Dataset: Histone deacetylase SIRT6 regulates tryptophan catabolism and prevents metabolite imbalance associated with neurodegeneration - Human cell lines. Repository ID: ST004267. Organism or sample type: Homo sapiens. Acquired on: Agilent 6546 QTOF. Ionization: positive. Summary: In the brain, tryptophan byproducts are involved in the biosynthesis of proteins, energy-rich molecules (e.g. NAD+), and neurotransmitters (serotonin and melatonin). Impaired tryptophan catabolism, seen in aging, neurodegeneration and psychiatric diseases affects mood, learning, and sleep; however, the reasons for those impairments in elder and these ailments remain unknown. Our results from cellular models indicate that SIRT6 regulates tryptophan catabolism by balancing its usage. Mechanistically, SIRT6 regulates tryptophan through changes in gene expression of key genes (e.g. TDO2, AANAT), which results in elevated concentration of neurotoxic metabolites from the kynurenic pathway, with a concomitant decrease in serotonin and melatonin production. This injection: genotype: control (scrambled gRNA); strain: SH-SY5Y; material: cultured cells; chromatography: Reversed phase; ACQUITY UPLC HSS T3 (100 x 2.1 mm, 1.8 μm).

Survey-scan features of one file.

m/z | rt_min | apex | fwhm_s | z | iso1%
766.537 | 14.71 | 1.6e4 | 74 | - | -
57.069 | 14.71 | 1.5e4 | 5 | - | -
740.519 | 14.71 | 1.5e4 | 75 | 1 | 53
330.072 | 14.73 | 2.0e4 | 76 | - | -
105.954 | 14.73 | 1.8e4 | 109 | - | -
205.085 | 14.73 | 1.8e4 | 5 | - | -
305.171 | 14.77 | 2.3e4 | 5 | - | -
361.234 | 14.79 | 2.4e4 | 5 | - | -
79.989 | 14.79 | 2.2e4 | 298 | - | -
542.425 | 14.79 | 1.8e4 | 10 | - | -
368.424 | 14.81 | 4.5e4 | 19 | 1 | 29
498.399 | 14.84 | 2.6e4 | 9 | - | -
503.354 | 14.84 | 1.6e4 | 11 | - | -
132.003 | 14.84 | 1.4e4 | 129 | - | -
252.232 | 14.86 | 1.1e5 | 8 | 1 | 17
454.373 | 14.88 | 2.2e4 | 10 | 1 | 35
321.166 | 14.88 | 2.2e4 | 5 | - | -
907.348 | 14.94 | 4.1e4 | 14 | 1 | 68
930.424 | 14.94 | 4.0e4 | 14 | 1 | 63
156.138 | 14.98 | 1.4e4 | 144 | - | -
162.907 | 15.00 | 3.7e4 | 119 | - | -
228.232 | 15.00 | 1.4e4 | 8 | - | -
747.490 | 15.02 | 2.4e4 | 96 | - | -
771.493 | 15.04 | 2.0e4 | 112 | 1 | 56
319.224 | 15.04 | 1.7e4 | 45 | - | -
714.505 | 15.04 | 1.7e4 | 103 | - | -
82.945 | 15.04 | 1.7e4 | 112 | - | -
710.471 | 15.04 | 1.4e4 | 75 | 1 | 53
283.224 | 15.06 | 5.4e4 | 13 | - | -
414.182 | 15.06 | 2.4e4 | 5 | - | -
306.300 | 15.06 | 2.0e4 | 9 | - | -
378.263 | 15.09 | 1.1e5 | 11 | 1 | 26
355.187 | 15.09 | 4.9e4 | 11 | 1 | 28
80.948 | 15.09 | 4.8e4 | 95 | - | -
459.328 | 15.09 | 2.7e4 | 23 | - | -
700.555 | 15.09 | 2.0e4 | 9 | 1 | 39
333.205 | 15.09 | 1.6e4 | 9 | - | -
415.302 | 15.13 | 4.9e4 | 8 | 1 | 26
410.347 | 15.13 | 1.7e4 | 10 | - | -
350.326 | 15.15 | 8.3e4 | 8 | 1 | 21
327.250 | 15.15 | 8.3e4 | 6 | 1 | 20
371.276 | 15.15 | 6.2e4 | 6 | 1 | 21
322.295 | 15.15 | 2.3e4 | 8 | - | -
342.299 | 15.15 | 2.1e4 | 33 | - | -
366.320 | 15.15 | 1.9e4 | 9 | - | -
402.286 | 15.15 | 1.7e4 | 9 | - | -
305.156 | 15.15 | 1.4e4 | 162 | - | -
375.321 | 15.19 | 3.2e4 | 6 | - | -
352.245 | 15.19 | 2.9e4 | 6 | - | -
905.718 | 15.21 | 1.4e4 | 85 | 1 | 70
196.154 | 15.23 | 1.6e4 | 120 | - | -
952.576 | 15.25 | 2.4e4 | 9 | 1 | 65
712.487 | 15.25 | 1.8e4 | 80 | - | -
957.532 | 15.27 | 2.2e4 | 9 | 1 | 51
931.735 | 15.27 | 2.0e4 | 145 | 1 | 67
441.187 | 15.29 | 8.0e4 | 6 | - | -
403.232 | 15.29 | 7.6e4 | 5 | - | -
908.550 | 15.29 | 3.8e4 | 8 | 1 | 70
913.505 | 15.29 | 3.0e4 | 9 | 1 | 56
476.320 | 15.29 | 1.8e4 | 5 | - | -
864.524 | 15.32 | 4.6e4 | 9 | 1 | 49
869.479 | 15.34 | 3.4e4 | 9 | 1 | 58
487.832 | 15.34 | 2.2e4 | 5 | 2 | 53
820.498 | 15.36 | 4.4e4 | 9 | 1 | 53
185.115 | 15.36 | 4.1e4 | 162 | - | -
825.452 | 15.36 | 3.6e4 | 9 | 1 | 69
656.529 | 15.36 | 2.9e4 | 9 | 1 | 34
465.819 | 15.38 | 2.5e4 | 6 | - | -
487.323 | 15.38 | 1.4e4 | 14 | - | -
781.427 | 15.40 | 3.3e4 | 9 | 1 | 50
776.472 | 15.40 | 3.1e4 | 9 | 1 | 59
443.297 | 15.40 | 1.7e4 | 15 | - | -
399.271 | 15.40 | 1.7e4 | 15 | - | -
313.213 | 15.40 | 1.4e4 | 5 | - | -
688.519 | 15.42 | 1.0e5 | 13 | 1 | 40
693.474 | 15.42 | 6.2e4 | 13 | 1 | 40
443.806 | 15.44 | 3.5e4 | 5 | 2 | 62
732.447 | 15.44 | 2.6e4 | 9 | 1 | 46
737.401 | 15.44 | 2.5e4 | 8 | 1 | 57
864.624 | 15.44 | 2.5e4 | 5 | - | -
446.284 | 15.44 | 1.9e4 | 5 | - | -
200.201 | 15.44 | 1.9e4 | 6 | - | -
869.579 | 15.44 | 1.8e4 | 5 | - | -
693.374 | 15.46 | 2.0e4 | 8 | 1 | 47
649.448 | 15.48 | 1.2e5 | 11 | 1 | 36
820.597 | 15.48 | 5.1e4 | 6 | - | -
825.553 | 15.48 | 3.6e4 | 6 | 1 | 47
421.793 | 15.48 | 3.2e4 | 5 | - | -
337.143 | 15.48 | 2.6e4 | 5 | - | -
424.271 | 15.48 | 2.1e4 | 5 | - | -
665.422 | 15.48 | 2.0e4 | 11 | 1 | 42
688.419 | 15.48 | 1.5e4 | 6 | - | -
709.513 | 15.50 | 4.7e4 | 74 | - | -
173.078 | 15.52 | 3.8e4 | 152 | - | -
621.396 | 15.52 | 2.9e4 | 13 | - | -
402.258 | 15.52 | 1.6e4 | 5 | - | -
776.571 | 15.55 | 8.3e4 | 6 | 1 | 44
781.527 | 15.55 | 6.7e4 | 6 | 1 | 38
354.276 | 15.55 | 3.2e4 | 6 | - | -
363.250 | 15.55 | 2.4e4 | 10 | - | -
